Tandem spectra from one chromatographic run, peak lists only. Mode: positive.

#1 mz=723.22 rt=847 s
**S, >20%** 259.41 313.59 314.59 497.88 498.89 723.23
**M, 5-20%** 203.33 227.35 260.42 723.16

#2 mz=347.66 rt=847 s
**S, >20%** 71.16 89.15 133.22 151.25 306.58
**M, 5-20%** 85.19 107.18 130.22 173.54 307.59

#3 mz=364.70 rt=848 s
**S, >20%** 71.16 89.15 133.22 151.25 347.66
**M, 5-20%** 85.19 130.22 152.25 173.54 348.66

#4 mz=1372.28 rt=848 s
**S, >20%** 259.41 313.58 314.59 497.88 498.88
**M, 5-20%** 146.85 173.54 203.33 227.35 260.42

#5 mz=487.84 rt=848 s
**S, >20%** 173.55 487.84
**M, 5-20%** 89.15 133.22 453.81 485.33
**W, <5%** 158.01 168.67 210.11 276.45

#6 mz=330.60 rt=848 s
**S, >20%** 330.61
**M, 5-20%** 146.84 146.85 173.55
**W, <5%** 62.28 65.56 73.25 93.52 126.85 287.59

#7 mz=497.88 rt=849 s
**S, >20%** 89.15 97.20 125.22 133.22 173.54 177.29 283.46 284.46 497.88
**M, 5-20%** 203.33

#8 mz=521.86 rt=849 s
**S, >20%** 209.29 521.86
**W, <5%** 80.17 97.20 173.54 173.55 313.58 397.55 521.82 522.10

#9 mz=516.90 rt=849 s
**S, >20%** 123.20 243.36 311.57 313.58 481.83 482.83
**M, 5-20%** 173.54 187.28 245.38 314.59

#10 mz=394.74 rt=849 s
**S, >20%** 89.15 133.22 195.32
**M, 5-20%** 173.55 177.29 196.32
**W, <5%** 72.15 107.18 116.22 377.70

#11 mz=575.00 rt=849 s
**S, >20%** 245.38 246.39 301.46 302.47 313.58 314.59 540.93 541.94
**M, 5-20%** 121.22 227.35

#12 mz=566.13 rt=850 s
**S, >20%** 281.57 282.56 299.60 309.63 310.62 311.62 327.66 566.13
**M, 5-20%** 173.55 283.56

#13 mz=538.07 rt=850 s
**S, >20%** 281.57 282.56 283.56 299.60 538.07
**M, 5-20%** 300.61
**W, <5%** 173.54 173.55

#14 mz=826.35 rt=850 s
**S, >20%** 173.54 173.55 309.59 313.58 353.58 354.59 497.80 498.81 571.88 572.88

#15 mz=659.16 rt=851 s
**S, >20%** 89.15 133.22 173.55 177.29 459.74 659.16
**M, 5-20%** 173.54 313.58 460.74 659.10

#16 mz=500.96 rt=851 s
**S, >20%** 266.55 284.58 482.94 483.94
**M, 5-20%** 81.15 95.18 173.54 189.30 216.41 500.96

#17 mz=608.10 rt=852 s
**S, >20%** 173.54 277.49 313.58 351.60 590.07 591.07
**M, 5-20%** 81.15 173.55 278.49 607.98

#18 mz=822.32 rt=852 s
**S, >20%** 229.37 313.58 314.59 467.84 822.32
**M, 5-20%** 347.53 497.80 507.91 590.06 608.09

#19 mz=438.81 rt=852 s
**S, >20%** 89.15 133.22 239.39 240.39
**M, 5-20%** 90.15 134.22 173.54 177.29 241.39 423.75

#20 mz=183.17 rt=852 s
**S, >20%** 59.99 101.06 114.08 119.09 142.12
**M, 5-20%** 57.00 132.10 142.10 155.14 173.54

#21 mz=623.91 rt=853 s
**S, >20%** 545.80 546.80 573.82 605.88 606.88 623.91
**M, 5-20%** 173.54 574.82
**W, <5%** 535.80 564.83

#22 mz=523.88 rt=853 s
**S, >20%** 173.54 211.30
**M, 5-20%** 81.15 87.13 89.15 96.33 173.55 204.71 283.46 406.30

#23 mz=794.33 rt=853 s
**S, >20%** 794.33
**M, 5-20%** 173.54 313.58 497.80 498.81 537.84
**W, <5%** 146.84 243.33 319.54 538.84

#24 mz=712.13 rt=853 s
**S, >20%** 173.55 712.14
**M, 5-20%** 107.19 157.16 173.54 193.52 283.54 305.37 313.59 497.80

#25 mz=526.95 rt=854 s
**S, >20%** 89.15 133.22 327.53 328.53
**M, 5-20%** 130.22 173.54 173.55 177.29 509.91 526.95

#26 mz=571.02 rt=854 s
**S, >20%** 89.15 133.22 177.29 371.60 372.60 571.02
**M, 5-20%** 134.22 173.54 221.36 283.46

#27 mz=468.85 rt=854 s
**S, >20%** 89.15 133.22 283.46
**M, 5-20%** 177.29 239.39 284.46 451.81 468.85
**W, <5%** 130.22 195.32

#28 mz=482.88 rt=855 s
**S, >20%** 89.15 133.22 283.46
**M, 5-20%** 130.22 177.29 284.46 465.84 482.88
**W, <5%** 173.54 239.39

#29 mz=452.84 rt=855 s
**S, >20%** 89.15 133.22 239.39
**M, 5-20%** 151.25 177.29 240.39 435.80
**W, <5%** 71.16 173.54 195.32

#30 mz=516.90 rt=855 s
**S, >20%** 123.20 187.28 243.36 313.58 481.83 482.83
**M, 5-20%** 95.18 141.23 151.23 314.59

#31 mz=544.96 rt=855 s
**S, >20%** 139.25 173.55 203.33 233.31 277.49 291.52 309.55 310.55 313.58 544.97

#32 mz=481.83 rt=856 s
**S, >20%** 89.15 133.22 283.46 481.83
**M, 5-20%** 95.18 123.20 130.22 173.54 177.29 465.84

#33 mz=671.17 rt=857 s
**S, >20%** 173.54 283.54 284.55 671.09
**M, 5-20%** 89.15 133.22 313.58 671.18
**W, <5%** 265.46 654.13

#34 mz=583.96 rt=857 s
**S, >20%** 89.15 133.22 173.54 177.29 284.55 371.60 583.96
**M, 5-20%** 283.54 545.88 568.01

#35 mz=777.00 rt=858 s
**S, >20%** 223.28 285.29 299.36 355.42 356.42 359.38 371.47 372.47 429.51
**M, 5-20%** 445.56

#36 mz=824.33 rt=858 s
**S, >20%** 824.34
**M, 5-20%** 173.54 313.58 314.59 349.54 497.80 498.81 508.91 696.12 698.11

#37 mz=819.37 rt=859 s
**S, >20%** 173.54 291.48 313.58 314.59 365.59 604.06 605.06 622.09 623.09
**M, 5-20%** 273.46

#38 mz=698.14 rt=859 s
**S, >20%** 698.15
**M, 5-20%** 109.17 173.54 173.55 335.57 353.60 441.65 497.81 498.81
**W, <5%** 313.59

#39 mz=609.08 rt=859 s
**S, >20%** 309.59 310.59
**M, 5-20%** 313.58 592.03 609.02
**W, <5%** 89.15 564.11 591.07 592.08 609.07

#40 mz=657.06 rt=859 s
**S, >20%** 221.31 313.58 459.78 460.78
**M, 5-20%** 81.15 83.17 147.20 173.54 222.32 314.59

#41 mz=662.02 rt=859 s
**S, >20%** 173.54 313.58 439.64 495.76 497.80 498.81 551.88 608.00
**M, 5-20%** 499.81 626.01

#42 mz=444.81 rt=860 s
**S, >20%** 188.31 311.57 444.78
**M, 5-20%** 141.27 146.85 173.54 183.32 279.51 312.57
**W, <5%** 146.85

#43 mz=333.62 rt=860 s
**S, >20%** 333.62
**M, 5-20%** 173.54 315.59
**W, <5%** 89.15 151.25 163.28 164.86 165.22 293.41 316.60

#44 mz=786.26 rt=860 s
**S, >20%** 786.26
**M, 5-20%** 173.54 173.55 313.49 313.58 495.78 590.07
**W, <5%** 87.36 496.79 531.78

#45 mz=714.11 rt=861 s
**S, >20%** 173.54 313.59 453.81 678.10 679.10 714.16
**M, 5-20%** 215.34 441.76 495.79 496.79

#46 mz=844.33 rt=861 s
**S, >20%** 495.78 808.32 809.33 844.34
**M, 5-20%** 173.55 496.79 553.85 682.09 694.11 695.11

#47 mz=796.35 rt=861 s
**S, >20%** 796.35
**M, 5-20%** 497.80 498.81 539.86
**W, <5%** 88.48 88.60 173.54 173.55 313.58 540.86

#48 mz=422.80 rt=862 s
**S, >20%** 71.16 85.19 89.15 103.18 173.54 195.32 271.53 405.76 406.76
**M, 5-20%** 227.46

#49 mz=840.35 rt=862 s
**S, >20%** 311.57 626.06 840.35
**M, 5-20%** 312.57 313.58 389.61 497.80 588.05 589.05 625.07

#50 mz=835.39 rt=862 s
**S, >20%** 173.54 227.35 245.38 313.58 314.59 483.85 484.85
**M, 5-20%** 95.18 173.54 189.30

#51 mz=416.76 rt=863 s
**S, >20%** 210.39 287.49 304.53 360.65
**M, 5-20%** 133.20 147.23 211.40 219.39 305.53 416.77

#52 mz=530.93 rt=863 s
**S, >20%** 125.22 203.33 259.41 311.57 312.57 495.86 496.86
**M, 5-20%** 97.20 227.35 260.42

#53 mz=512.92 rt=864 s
**S, >20%** 89.15 133.22 177.29 327.53
**M, 5-20%** 259.41 283.46 311.57 328.53 495.86 512.92

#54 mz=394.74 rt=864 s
**S, >20%** 89.15 133.22 195.32
**M, 5-20%** 151.25 173.54 177.29 196.32
**W, <5%** 107.18 130.22 377.70

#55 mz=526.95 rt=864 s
**S, >20%** 89.15 133.22 177.29 327.53 328.53
**M, 5-20%** 130.22 134.22 173.54 509.91 526.95

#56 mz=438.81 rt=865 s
**S, >20%** 89.15 133.22 239.39
**M, 5-20%** 177.29 240.39 421.77
**W, <5%** 128.20 151.25 173.54 195.32

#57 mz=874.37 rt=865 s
**S, >20%** 173.54 313.58 497.80 515.88 776.30 874.37
**M, 5-20%** 314.59 492.85 777.31 794.33

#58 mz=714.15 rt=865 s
**S, >20%** 714.16
**M, 5-20%** 313.59 457.66 497.80 498.81
**W, <5%** 95.18 173.54 173.55 215.34 453.81

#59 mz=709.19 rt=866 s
**S, >20%** 273.44 313.58 314.59 511.91 512.91
**M, 5-20%** 139.25 173.54 217.36 241.38 274.44

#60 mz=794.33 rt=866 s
**S, >20%** 794.33
**M, 5-20%** 497.80 498.81 537.84
**W, <5%** 88.26 88.37 173.55 313.58 319.54 538.84

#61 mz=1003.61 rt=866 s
**S, >20%** 313.58 314.59 387.61 591.07 626.08 627.08
**M, 5-20%** 146.84 173.55 388.62 590.07

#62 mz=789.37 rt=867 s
**S, >20%** 173.54 313.58 314.59 337.61 576.07 592.09 593.09 594.09
**M, 5-20%** 353.62 354.62

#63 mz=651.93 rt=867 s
**S, >20%** 173.54 564.83 565.84 651.93
**M, 5-20%** 309.59 311.57 313.58 491.73 618.05 652.05

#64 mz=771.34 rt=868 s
**S, >20%** 313.58 314.59 592.08 593.09
**M, 5-20%** 173.54 297.57 336.60 337.61 353.62 575.06

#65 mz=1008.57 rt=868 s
**S, >20%** 173.54 660.01 972.55 973.56 1008.57
**M, 5-20%** 173.55 313.58 385.41 388.01 661.02

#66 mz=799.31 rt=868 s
**S, >20%** 173.54 201.35 313.58 314.59 439.81 440.82
**M, 5-20%** 127.24 173.54 202.35
**W, <5%** 313.56

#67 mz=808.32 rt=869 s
**S, >20%** 808.33
**M, 5-20%** 173.54 313.58 333.53 497.80
**W, <5%** 173.53 173.55 314.59 498.81 551.83

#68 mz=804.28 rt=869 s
**S, >20%** 313.58 804.28
**M, 5-20%** 173.54 314.59 547.78 589.05 590.07 607.08 660.02 661.02

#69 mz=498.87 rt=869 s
**S, >20%** 311.57 312.57
**M, 5-20%** 89.15 133.22 173.54 283.46
**W, <5%** 95.18 121.22 284.46 327.53

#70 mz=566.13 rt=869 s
**S, >20%** 281.57 282.56 282.58 283.56 299.60 300.61 310.62 311.62 327.66 328.67

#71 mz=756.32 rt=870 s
**S, >20%** 173.54 313.58 337.61
**M, 5-20%** 173.55 245.31 288.47 314.59 460.24 476.19 641.89

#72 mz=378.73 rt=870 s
**S, >20%** 71.16 85.19
**M, 5-20%** 89.15 99.22 117.21 169.36 173.55 227.46 285.56 361.69

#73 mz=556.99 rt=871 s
**S, >20%** 89.15 133.22 173.55 177.29 371.60 372.60 556.99
**M, 5-20%** 173.54 327.53 539.95

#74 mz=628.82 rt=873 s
**S, >20%** 114.19 223.28 285.29 299.36 355.42 356.42 359.38 371.47 372.47
**M, 5-20%** 225.27

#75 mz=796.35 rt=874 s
**S, >20%** 796.35
**M, 5-20%** 173.54 497.80 498.81 539.85
**W, <5%** 88.48 88.60 243.32 313.58 540.86

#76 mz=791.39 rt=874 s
**S, >20%** 313.58 314.59 337.61 576.07
**M, 5-20%** 173.54 263.50 338.61 577.08
**W, <5%** 95.18 245.47

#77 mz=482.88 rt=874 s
**S, >20%** 89.15 133.22 283.46
**M, 5-20%** 177.29 239.39 284.46
**W, <5%** 134.22 195.32 465.84 482.88

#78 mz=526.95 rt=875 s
**S, >20%** 89.15 133.22 327.53 328.53
**M, 5-20%** 130.21 173.54 177.29 283.46 509.91 526.95

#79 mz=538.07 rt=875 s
**S, >20%** 281.57 282.56 283.56 299.60 538.07
**M, 5-20%** 300.61
**W, <5%** 87.13 173.54 173.55

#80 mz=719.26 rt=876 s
**S, >20%** 266.55 284.58 510.99 512.00 529.02 530.03
**M, 5-20%** 244.47 285.58 492.97
**W, <5%** 267.55

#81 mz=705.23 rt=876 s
**S, >20%** 284.58 510.99 512.00 529.02 530.03
**M, 5-20%** 244.47 266.55 285.58 492.97 687.20

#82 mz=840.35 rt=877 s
**S, >20%** 173.55 313.58 497.80 590.06 686.09 687.09 840.35
**M, 5-20%** 173.54 387.61 626.08

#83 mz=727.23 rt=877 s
**S, >20%** 551.03 727.23
**M, 5-20%** 173.54 173.55 552.03
**W, <5%** 93.16 239.39 352.52 458.93 598.32

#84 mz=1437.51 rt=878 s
**S, >20%** 173.54 173.55 284.58 510.99 512.00 513.00 529.02 530.03 531.03
**M, 5-20%** 266.55

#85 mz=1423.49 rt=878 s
**S, >20%** 173.55 510.99 512.00 529.02 530.03
**M, 5-20%** 173.54 266.55 284.58 492.97 531.03

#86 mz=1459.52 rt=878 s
**S, >20%** 173.54 741.26 742.27 743.27
**M, 5-20%** 173.55 744.28
**W, <5%** 173.55 173.56 264.44 570.91

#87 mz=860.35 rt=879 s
**S, >20%** 497.80 860.35
**M, 5-20%** 146.85 173.54 313.58 418.53 498.81 824.34 825.34 846.97

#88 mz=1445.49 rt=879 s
**S, >20%** 173.54 173.55 741.26 742.27 743.27
**M, 5-20%** 552.03 640.25 727.23 728.24 729.24

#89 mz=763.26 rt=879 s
**S, >20%** 173.54 313.58 510.99 529.02
**M, 5-20%** 173.53 244.47 259.41 266.55 284.58 497.88

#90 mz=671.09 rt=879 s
**S, >20%** 235.34 313.58 473.81 474.81
**M, 5-20%** 97.20 161.23 173.54 236.35 314.59
**W, <5%** 95.18

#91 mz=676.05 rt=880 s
**S, >20%** 676.06
**M, 5-20%** 173.54 313.58 419.56 497.80
**W, <5%** 482.94 498.81 500.96 640.04 676.11

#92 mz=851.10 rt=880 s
**S, >20%** 285.29 299.36 313.58 355.42 356.42 359.38 371.47 429.51
**M, 5-20%** 360.39 372.47

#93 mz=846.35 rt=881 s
**S, >20%** 173.54 497.80 498.80 684.11 810.34 811.35 846.35
**M, 5-20%** 313.58 392.75 685.11

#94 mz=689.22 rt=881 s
**S, >20%** 173.54 494.98 495.99 496.99 514.02
**M, 5-20%** 267.55 284.58 285.58 513.01 515.02

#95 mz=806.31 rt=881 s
**S, >20%** 173.55 313.58 806.31
**M, 5-20%** 173.54 314.59 331.52 497.80 549.81 592.08 610.07

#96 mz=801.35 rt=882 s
**S, >20%** 173.54 291.48 313.58 314.59 604.06 605.07
**M, 5-20%** 207.34 273.46 365.59 366.60

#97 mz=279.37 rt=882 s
**S, >20%** 219.27 279.37
**M, 5-20%** 201.25
**W, <5%** 86.26 105.68 159.81 173.54 220.28 279.49 279.51

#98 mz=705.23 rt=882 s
**S, >20%** 284.58 511.00 512.00 529.02 530.03
**M, 5-20%** 244.47 266.55 285.58 492.97 687.20

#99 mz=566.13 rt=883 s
**S, >20%** 281.57 282.56 283.56 299.60 309.63 310.62 311.62 327.66 566.13
**M, 5-20%** 173.54

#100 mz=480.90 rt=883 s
**S, >20%** 71.16 85.19 103.18 173.54 173.55 271.53 272.54 329.63 463.86 464.86

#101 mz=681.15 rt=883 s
**S, >20%** 173.54 439.64 495.76 496.76 551.88 552.88 607.99 609.00 664.11 665.12

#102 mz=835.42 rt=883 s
**S, >20%** 173.54 173.55 229.37 313.58 314.59 467.84 468.84 523.92 524.92 525.93

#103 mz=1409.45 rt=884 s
**S, >20%** 173.54 173.55 284.58 510.99 512.00 529.02 530.03
**M, 5-20%** 173.55 244.47 266.55

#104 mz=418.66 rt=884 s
**S, >20%** 111.15 129.18 147.21 183.28 201.31 329.49 401.61
**M, 5-20%** 101.16 173.54 402.62

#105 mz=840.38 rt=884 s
**S, >20%** 173.55 313.58 497.80 498.81 591.08
**M, 5-20%** 314.59 387.62 590.07 627.09 671.09

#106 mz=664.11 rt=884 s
**S, >20%** 173.54 439.64 495.76 496.76 551.88 552.88 607.99 609.00 664.12
**M, 5-20%** 383.52

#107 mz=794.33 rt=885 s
**S, >20%** 794.33
**M, 5-20%** 497.80 498.81 537.84
**W, <5%** 88.26 88.37 173.54 313.58 319.54 538.84

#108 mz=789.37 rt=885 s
**S, >20%** 183.32 251.49 313.58 353.62 592.09 593.09 749.24
**M, 5-20%** 169.33 314.59 354.62

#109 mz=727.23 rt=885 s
**S, >20%** 551.03 727.24
**M, 5-20%** 173.54 552.04
**W, <5%** 113.95 173.54 497.81 581.14 686.12 727.17

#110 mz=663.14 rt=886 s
**S, >20%** 313.58 439.64 454.88 472.90 495.76 551.88 607.99
**M, 5-20%** 455.88 473.91 628.03

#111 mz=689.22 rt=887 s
**S, >20%** 284.58 494.98 495.99 513.01 514.02
**M, 5-20%** 228.46 266.55 285.58 302.60 671.19

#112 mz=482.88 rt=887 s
**S, >20%** 89.15 133.22 283.46
**M, 5-20%** 173.55 177.29 195.32 284.46 465.84 482.88
**W, <5%** 239.39

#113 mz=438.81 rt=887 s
**S, >20%** 89.15 133.22 239.39
**M, 5-20%** 173.54 177.29 240.39 421.77
**W, <5%** 130.22 151.25 195.32

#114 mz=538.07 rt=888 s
**S, >20%** 281.57 282.56 283.56 299.60 538.07
**M, 5-20%** 300.61
**W, <5%** 173.54 173.55

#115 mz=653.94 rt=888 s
**S, >20%** 535.80 579.84 580.84 653.95
**M, 5-20%** 465.69 503.74 536.81 594.87 621.89 622.89

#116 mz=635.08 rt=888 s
**S, >20%** 199.33 313.58 437.80 438.80
**M, 5-20%** 79.13 97.20 107.19 173.54 200.33 314.59

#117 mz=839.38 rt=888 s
**S, >20%** 313.58 314.59 497.80 642.09 643.10 839.40
**M, 5-20%** 303.44 365.59 403.63 542.91

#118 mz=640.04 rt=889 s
**S, >20%** 640.04
**M, 5-20%** 383.55 497.80 498.81
**W, <5%** 173.54 173.55 297.57 313.58 384.55 606.08

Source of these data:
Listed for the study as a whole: Synechococcus, environmental samples
MS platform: Orbitrap ID-X
Preparation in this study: Solid-phase extraction (PPL) of marine DOM and algal extracts; LC-MS/MS on Orbitrap ID-X, positive mode, data-dependent MS2.
Material: algal extract
Method: Orbitrap ID-X, positive mode, MS2
Extract: PPL solid-phase extraction
Study: DOM Interlab-LCMS 2021 - lab13
